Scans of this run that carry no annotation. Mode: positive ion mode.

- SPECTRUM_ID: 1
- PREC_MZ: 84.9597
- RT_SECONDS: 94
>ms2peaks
85.0842  3
85.0762  18
85.0475  25
85.0397  20
85.0286  10
84.9598  100
//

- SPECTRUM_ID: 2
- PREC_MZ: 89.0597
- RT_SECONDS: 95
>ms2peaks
89.0597  100
87.0040  94
//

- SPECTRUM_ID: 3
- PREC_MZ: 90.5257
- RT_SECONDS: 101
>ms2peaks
88.0231  74
79.0179  100
//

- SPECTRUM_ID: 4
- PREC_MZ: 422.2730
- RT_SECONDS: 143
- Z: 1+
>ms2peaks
422.2782  100
404.2272  17
179.1058  16
168.9622  11
153.0550  27
137.8723  12
//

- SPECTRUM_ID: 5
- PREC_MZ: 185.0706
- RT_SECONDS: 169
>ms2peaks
185.0708  64
162.0073  23
143.9967  21
134.0124  7
132.9665  5
125.9859  4
121.1007  4
120.9808  18
116.0018  3
114.9562  4
102.9702  27
98.0601  6
86.0601  5
84.9597  100
//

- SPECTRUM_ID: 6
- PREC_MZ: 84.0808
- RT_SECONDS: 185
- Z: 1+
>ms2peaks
84.0808  29
84.0444  100
//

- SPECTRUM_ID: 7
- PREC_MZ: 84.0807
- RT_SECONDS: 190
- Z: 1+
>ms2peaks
84.0807  30
84.0444  100
//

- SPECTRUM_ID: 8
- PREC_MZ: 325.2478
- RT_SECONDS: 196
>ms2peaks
297.0743  32
297.0383  100
296.0304  21
290.2101  3
273.1848  6
269.0439  71
268.0354  4
255.1735  3
156.0108  3
//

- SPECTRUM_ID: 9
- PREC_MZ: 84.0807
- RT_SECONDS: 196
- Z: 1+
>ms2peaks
84.0808  29
84.0444  100
83.6532  2
//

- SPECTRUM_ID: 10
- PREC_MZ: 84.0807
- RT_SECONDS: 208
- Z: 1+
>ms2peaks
84.0808  36
84.0557  14
84.0444  100
83.4582  2
//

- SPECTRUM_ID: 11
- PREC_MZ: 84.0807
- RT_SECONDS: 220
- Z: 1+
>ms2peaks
84.0807  29
84.0555  16
84.0444  100
//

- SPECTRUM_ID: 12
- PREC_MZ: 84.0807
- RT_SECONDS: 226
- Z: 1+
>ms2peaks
84.0807  21
84.0444  100
//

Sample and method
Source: Homo sapiens
MS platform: Q Exactive
Material: tooth powder
Clinical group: no disease reported
Extract: methanol-water (1:1)
Method: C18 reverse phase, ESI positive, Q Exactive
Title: phase2 1000 teeth
MassIVE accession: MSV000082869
